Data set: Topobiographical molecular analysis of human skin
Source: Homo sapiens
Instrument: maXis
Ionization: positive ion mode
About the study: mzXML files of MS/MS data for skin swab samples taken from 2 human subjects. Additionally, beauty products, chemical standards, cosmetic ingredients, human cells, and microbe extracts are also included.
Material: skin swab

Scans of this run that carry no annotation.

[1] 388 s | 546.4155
strong (>30%): 403.230 529.375 530.377
medium (5-30%): 133.084 135.026 145.103 177.112 211.132 292.234 297.180 336.256 451.311 531.379 544.380

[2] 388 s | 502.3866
strong (>30%): 359.203 485.346 486.351
medium (5-30%): 119.084 133.089 177.113 183.102 249.193 253.149 291.233 299.195 306.217 360.205 441.307

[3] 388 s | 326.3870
strong (>30%): 267.268 285.279 303.289
medium (5-30%): 95.089 121.065 159.007 169.103 179.182 183.101 187.038 199.041 210.878 215.030 286.282

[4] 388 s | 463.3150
strong (>30%): 385.294
medium (5-30%): 111.982 149.025 177.109 239.158 241.825 283.170 337.095 363.316 386.294 397.677 424.185 442.239 460.370

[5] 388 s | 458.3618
strong (>30%): 315.181 363.309 441.320
medium (5-30%): 133.085 165.092 177.111 195.120 218.208 253.160 316.186 335.267 364.319 369.163 442.326

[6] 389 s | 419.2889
strong (>30%): 163.075
medium (5-30%): 105.035 133.093 164.076 173.129 225.212 228.142 243.150 305.174 353.153 368.214 373.148 417.195 417.232

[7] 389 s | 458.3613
strong (>30%): 315.178 441.318
medium (5-30%): 114.062 133.086 177.165 191.149 195.121 227.125 278.157 316.186 355.267 363.311 364.313 442.333

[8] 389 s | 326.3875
strong (>30%): 121.067 183.099 267.273 285.276 286.278 303.289
medium (5-30%): 145.112 163.166 224.246 251.164 258.924 259.129 265.260 304.293

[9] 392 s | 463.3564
strong (>30%): 373.210 454.832 455.328 457.308
medium (5-30%): 133.090 243.147 362.223 370.729 445.231 446.310 455.832 456.333 457.809 461.834

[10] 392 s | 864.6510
strong (>30%): 137.967 157.083 299.159 321.153 334.195 335.090 335.950 369.360 371.081 377.188 467.191 507.237 748.736 847.606

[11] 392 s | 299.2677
strong (>30%): 257.249 275.258
medium (5-30%): 111.117 113.096 123.119 127.082 141.166 173.137 239.237 240.237 245.228 251.240 259.256 263.235

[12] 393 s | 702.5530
strong (>30%): 109.064 133.083 193.125 227.132 241.170 243.073 338.290 343.154 347.201 388.289 435.322 617.171 685.511 700.516

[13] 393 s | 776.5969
strong (>30%): 113.064 133.087 177.110 296.200 353.220 466.392 485.309 591.359 759.552 760.552 773.564
medium (5-30%): 117.065 561.945 563.242

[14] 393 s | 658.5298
strong (>30%): 154.085 221.143 459.272 641.483 642.482
medium (5-30%): 123.077 157.103 170.113 194.923 284.181 384.210 433.304 469.329 557.312

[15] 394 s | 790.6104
strong (>30%): 109.099 133.089 221.144 239.186 241.102 253.074 269.913 283.950 349.185 396.172 479.310 486.664 531.258 672.786

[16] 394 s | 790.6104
strong (>30%): 134.092 157.075 231.180 309.209 773.552 774.560
medium (5-30%): 94.074 111.118 233.121 291.212 305.011 312.202 353.321 589.937

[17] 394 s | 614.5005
strong (>30%): 133.086 177.108 183.132 239.152 349.163 497.305 594.402 597.459 598.464 599.450 611.258
medium (5-30%): 221.142 257.011 257.209

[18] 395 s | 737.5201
strong (>30%): 133.084 177.110 223.125 257.129 265.161 266.169 302.274 338.103 716.544 717.514 718.559 733.544 734.558 735.569

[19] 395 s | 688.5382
strong (>30%): 133.082 257.251 671.497
medium (5-30%): 177.113 221.139 260.161 349.178 353.221 415.258 467.294 485.268 672.500 673.500 686.509

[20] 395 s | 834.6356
strong (>30%): 139.046 215.141 226.997 265.220 419.717 425.972 439.242 511.310 537.266 537.806 759.010 805.035 819.585 830.494

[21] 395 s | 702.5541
strong (>30%): 133.087 161.115 177.106 215.126 229.110 237.127 247.085 353.213 366.131 398.304 403.351 685.514 686.519 687.518

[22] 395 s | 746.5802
strong (>30%): 483.370 484.371 485.376 729.536
medium (5-30%): 133.084 173.011 243.166 247.160 405.330 413.270 558.589 584.363 729.478 730.538

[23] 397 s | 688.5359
strong (>30%): 133.084 177.111 309.188 671.490 672.502
medium (5-30%): 142.134 191.138 301.269 315.293 349.171 353.210 503.305 671.399 685.396

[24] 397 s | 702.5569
strong (>30%): 93.074 133.086 153.008 181.002 233.124 274.185 309.193 315.294 403.343 541.311 685.506 686.520 687.513 700.530

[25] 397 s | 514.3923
strong (>30%): 495.392 505.863 506.366 508.331 512.414
medium (5-30%): 155.108 320.185 333.654 340.226 414.763 417.233 476.304 506.865 508.845

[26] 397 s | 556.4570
strong (>30%): 133.086 539.415 540.417
medium (5-30%): 169.191 177.115 213.221 221.138 257.248 265.170 301.273 327.203 371.225 474.344 542.425

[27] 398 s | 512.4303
strong (>30%): 133.086 495.389 496.393
medium (5-30%): 177.112 213.222 221.136 257.248 265.165 301.272 327.202 328.202 406.252 497.392 505.866

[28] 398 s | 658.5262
strong (>30%): 641.478 642.484
medium (5-30%): 133.083 177.118 205.145 223.143 243.154 277.127 338.103 441.265 459.282 499.435 656.491 656.986

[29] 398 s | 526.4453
strong (>30%): 327.201 328.206 509.406 510.408
medium (5-30%): 131.066 133.086 177.111 221.140 245.142 271.265 315.293 511.406 512.410 524.859

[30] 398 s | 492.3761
strong (>30%): 133.086 392.747 483.849 484.351
medium (5-30%): 177.111 221.140 298.151 373.225 395.232 476.303 486.327 486.834 489.319 489.375

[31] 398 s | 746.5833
strong (>30%): 133.088 221.138 233.137 234.139 283.263 315.290 331.656 408.430 440.047 565.263 729.535 730.544 743.450 744.503

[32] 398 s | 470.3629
strong (>30%): 451.363 461.838 468.390
medium (5-30%): 133.085 362.216 370.735 371.225 373.214 452.367 453.317 462.338 462.841 464.317 464.813

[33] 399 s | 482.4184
strong (>30%): 177.110 283.175 465.380 466.377
medium (5-30%): 133.084 200.131 271.263 284.178 315.287 375.333 397.257 431.310 450.291 467.373

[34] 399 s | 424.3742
strong (>30%): 133.087 239.149 407.337
medium (5-30%): 177.111 221.143 240.154 257.245 301.272 318.194 319.279 363.304 408.338 409.346 424.373

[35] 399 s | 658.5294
strong (>30%): 133.089 221.140 459.284 562.412 641.484 642.481
medium (5-30%): 127.142 227.237 259.084 272.828 341.287 453.329 561.395 647.993

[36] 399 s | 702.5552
strong (>30%): 111.121 221.145 315.278 316.296 365.139 503.310 681.120 685.513 700.419
medium (5-30%): 179.036 190.120 475.804 677.353 686.505

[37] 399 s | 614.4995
strong (>30%): 133.086 415.255 597.453 598.461 612.471
medium (5-30%): 177.107 183.213 227.207 293.265 309.193 315.293 337.106 553.450 612.950

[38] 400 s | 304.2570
strong (>30%): 111.117 199.169
medium (5-30%): 112.120 200.169
weak (<5%): 285.280

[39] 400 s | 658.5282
strong (>30%): 133.084 459.272 561.399 641.484 642.490
medium (5-30%): 107.088 161.118 199.120 309.203 373.220 389.195 562.392 643.493 655.394

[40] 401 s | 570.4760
strong (>30%): 133.087 371.224 553.428
medium (5-30%): 113.127 125.130 135.100 177.111 183.211 221.137 315.285 337.102 473.820 554.436 555.442

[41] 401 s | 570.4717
strong (>30%): 553.430
medium (5-30%): 109.027 117.087 133.084 177.110 183.213 221.141 227.232 283.171 371.227 372.235 373.239 539.508 554.433

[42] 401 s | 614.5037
strong (>30%): 133.085 415.255 597.456 598.460
medium (5-30%): 117.092 121.032 177.109 183.206 221.139 275.250 315.286 327.204 375.302 416.267

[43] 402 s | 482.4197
strong (>30%): 283.176 465.378
medium (5-30%): 133.087 175.136 177.111 183.212 195.120 197.111 221.139 239.151 285.177 461.113 466.385 467.381

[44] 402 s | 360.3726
strong (>30%): 91.054 105.033 163.076
medium (5-30%): 106.074 111.048 130.030 164.075 205.035 241.204 268.296 270.095 272.125 350.740 358.244

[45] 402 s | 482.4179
strong (>30%): 283.174 465.379
medium (5-30%): 118.097 133.087 164.104 177.114 183.214 221.138 227.235 284.178 310.305 315.287 466.382 467.391

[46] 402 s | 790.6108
strong (>30%): 177.091 401.215 693.470 773.562 774.562
medium (5-30%): 133.085 201.111 273.173 512.359 601.319 694.460 730.526 777.401 788.488

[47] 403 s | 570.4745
strong (>30%): 371.226 553.433 554.434
medium (5-30%): 110.974 129.075 133.086 177.111 183.209 221.138 271.262 327.199 372.232 529.978 568.449

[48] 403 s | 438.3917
strong (>30%): 133.085 239.149 421.351
medium (5-30%): 124.085 129.021 151.100 171.139 176.895 177.112 240.151 283.243 356.272 379.342 422.354

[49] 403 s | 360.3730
strong (>30%): 163.076 268.299
medium (5-30%): 105.033 106.038 117.056 130.057 164.077 165.081 173.108 215.092 246.963 269.310 321.125 322.244

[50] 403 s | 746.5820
strong (>30%): 133.088 271.259 649.452 650.448 729.531 730.541
medium (5-30%): 227.128 264.010 308.105 335.199 355.293 589.198 708.855 744.539

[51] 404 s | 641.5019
strong (>30%): 177.111 315.290 325.198 337.104
medium (5-30%): 133.085 326.204 341.169 342.171 354.215 377.327 435.048 459.285 623.424 624.436

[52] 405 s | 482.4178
strong (>30%): 283.174 465.378
medium (5-30%): 133.086 177.110 183.212 221.141 239.148 284.179 315.283 384.234 413.189 466.378 467.386
weak (<5%): 362.230

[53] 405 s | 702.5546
strong (>30%): 133.084 177.113 311.250 504.298 685.510 686.508
medium (5-30%): 117.097 247.132 265.171 271.261 283.174 295.233 309.196 699.420

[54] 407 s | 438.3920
strong (>30%): 239.149 421.352
medium (5-30%): 133.086 177.111 183.213 240.152 422.355 423.361
weak (<5%): 195.123 221.135 241.157 271.266 435.206 438.385

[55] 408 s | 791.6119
strong (>30%): 283.267 773.564
medium (5-30%): 133.088 240.960 267.179 353.209 355.289 359.307 425.205 463.259 593.385 774.562 774.851 788.463

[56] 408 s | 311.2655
strong (>30%): 127.008 135.117 149.139 179.169 227.063 268.262 269.247 279.229 290.890 297.238 309.125 309.200

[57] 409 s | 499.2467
strong (>30%): 177.090
medium (5-30%): 105.033 121.098 123.043 129.068 175.126 178.096 265.171 314.265 342.180 377.197 378.204 445.329 497.262

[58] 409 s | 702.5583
strong (>30%): 133.087 177.113 183.213 221.140 315.288 503.306 685.512 686.518 687.497
medium (5-30%): 105.037 167.087 311.255 504.298 568.639

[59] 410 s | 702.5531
strong (>30%): 133.089 177.111 212.122 221.141 297.286 334.304 503.303 682.885 685.505 686.511 699.475 699.752
medium (5-30%): 116.034 183.208

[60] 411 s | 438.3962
strong (>30%): 239.149 421.352
medium (5-30%): 113.134 125.059 127.154 131.976 133.086 177.112 184.215 218.070 221.144 240.153 392.193 422.354

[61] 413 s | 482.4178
strong (>30%): 283.175 465.379
medium (5-30%): 133.086 177.112 221.137 227.239 239.152 271.264 284.177 466.381 467.385
weak (<5%): 183.209 195.122 265.173

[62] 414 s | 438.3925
strong (>30%): 239.149 421.351 422.357
medium (5-30%): 133.086 177.113 195.125 221.136 240.154 333.298 355.285 357.290 423.362
weak (<5%): 183.219 300.248

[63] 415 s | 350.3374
strong (>30%): 151.096
medium (5-30%): 119.089 133.087 149.028 152.099 155.086 197.007 209.126 237.228 272.273 321.684 329.292 333.299 348.313

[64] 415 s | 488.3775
strong (>30%): 125.099 151.991 201.113 225.095 245.146 266.150 285.154 299.248 305.973 335.053 354.675 357.294 366.218 485.366

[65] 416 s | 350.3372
strong (>30%): 151.096
medium (5-30%): 119.084 133.087 152.098 333.299 334.302
weak (<5%): 107.068 134.088 153.093 223.202 235.172 310.690 318.305 331.258

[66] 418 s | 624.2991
strong (>30%): 105.034 163.075 221.120 622.029
medium (5-30%): 164.082 222.122 243.237 338.105 369.136 426.231 427.171 427.352 429.756 620.425

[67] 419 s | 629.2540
strong (>30%): 107.041 213.113 248.073 248.888 267.010 293.176 297.090 301.124 303.083 331.171 364.105 384.018 555.853 617.931

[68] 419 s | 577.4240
strong (>30%): 397.344 398.350 575.415
medium (5-30%): 95.082 119.086 133.106 267.164 285.176 286.175 303.195 415.353 447.678 497.109 513.371

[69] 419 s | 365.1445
strong (>30%): 114.968 115.964 128.985 169.059 177.001 251.040 301.138 304.150 311.177 314.116 321.155 325.203 327.257 339.165

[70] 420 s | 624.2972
strong (>30%): 105.032 163.075
medium (5-30%): 119.087 164.076 221.119 222.121 269.223 294.229 337.105 369.135 427.171 435.320 615.339 622.027

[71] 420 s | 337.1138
strong (>30%): 125.090 163.117 260.266 305.726 327.073 335.183

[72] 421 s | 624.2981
strong (>30%): 163.076
medium (5-30%): 105.035 121.067 164.080 221.118 222.121 253.197 269.946 287.276 311.953 369.128 430.376 605.442 622.023

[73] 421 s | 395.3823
strong (>30%): 133.086 195.124 377.325
medium (5-30%): 128.061 131.085 145.100 147.119 159.120 173.129 179.179 241.192 255.207 275.272 378.329

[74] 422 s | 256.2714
strong (>30%): 103.075 105.038 115.075 121.109 131.105 145.119 151.925 163.075 173.154 175.932 187.172 197.918 237.002 254.129

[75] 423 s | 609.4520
strong (>30%): 395.368
medium (5-30%): 102.069 106.037 133.086 147.113 163.076 170.998 229.951 257.187 325.206 396.367 418.875 424.271 435.338

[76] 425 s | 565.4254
strong (>30%): 133.085 177.110 482.406 487.361 556.902 559.380
medium (5-30%): 124.076 127.142 171.105 402.146 465.379 488.362 512.853 556.289

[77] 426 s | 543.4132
strong (>30%): 133.085 177.112 534.836 534.886 535.388 535.889
medium (5-30%): 102.077 124.083 155.993 227.126 267.062 309.699 334.191 501.828

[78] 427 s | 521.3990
strong (>30%): 512.871 513.378
medium (5-30%): 133.086 177.111 276.141 317.703 469.342 503.112 504.857 513.875 514.379 515.350 515.850 516.360

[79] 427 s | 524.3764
strong (>30%): 512.869 513.370 515.346 516.358 521.214 521.382 521.886 522.224 522.385
medium (5-30%): 107.084 177.112 247.136 327.768 522.343

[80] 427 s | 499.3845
strong (>30%): 490.857 491.360
medium (5-30%): 133.089 177.091 225.161 276.164 295.683 392.754 393.810 395.223 491.859 493.339 493.835 494.339

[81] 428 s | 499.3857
strong (>30%): 490.859 491.359 493.336
medium (5-30%): 133.084 285.283 329.301 349.776 391.339 392.748 395.221 447.329 490.350 491.865 493.840

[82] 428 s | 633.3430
strong (>30%): 346.201 412.385 513.377 514.368 631.418
medium (5-30%): 142.938 145.099 147.124 197.139 199.151 265.105 355.710 367.254 411.360

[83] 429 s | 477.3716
strong (>30%): 468.847 469.348 469.843 471.320
medium (5-30%): 102.071 133.087 177.110 371.783 373.202 396.770 441.314 459.859 470.316 471.819

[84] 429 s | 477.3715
strong (>30%): 468.844 469.346 469.845 471.325
medium (5-30%): 133.085 202.059 232.130 239.091 277.142 370.733 373.723 449.013 471.826 475.132

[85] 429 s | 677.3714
strong (>30%): 107.086 119.085 175.118 203.025 227.132 337.105 367.250 448.811 557.394 558.406 559.417 573.378 674.540 675.432

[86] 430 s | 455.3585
strong (>30%): 446.832 447.331 449.311 449.809
medium (5-30%): 133.086 276.154 285.275 325.285 340.206 348.724 351.207 438.321 447.831 450.312

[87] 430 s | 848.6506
strong (>30%): 102.034 119.085 133.088 139.041 164.076 205.197 236.099 256.957 373.321 751.520 752.530 808.008 831.595 846.528

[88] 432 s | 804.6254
strong (>30%): 134.090 285.276 353.210 707.486 708.493 709.492 787.574 788.579
medium (5-30%): 171.063 171.142 184.072 667.171 789.602 801.510

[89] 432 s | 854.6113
strong (>30%): 118.069 125.099 163.148 199.144 223.060 293.166 340.762 349.193 483.253 489.325 529.323 541.246 591.483 851.630

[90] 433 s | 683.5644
strong (>30%): 353.266 354.269
medium (5-30%): 89.060 134.092 181.130 205.044 213.093 325.273 330.227 345.872 403.351 519.842 641.424 642.431

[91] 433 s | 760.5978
strong (>30%): 117.091 133.085 265.170 309.193 547.346 663.463 743.545 744.553 745.566
medium (5-30%): 285.276 373.338 397.253 427.221 578.939
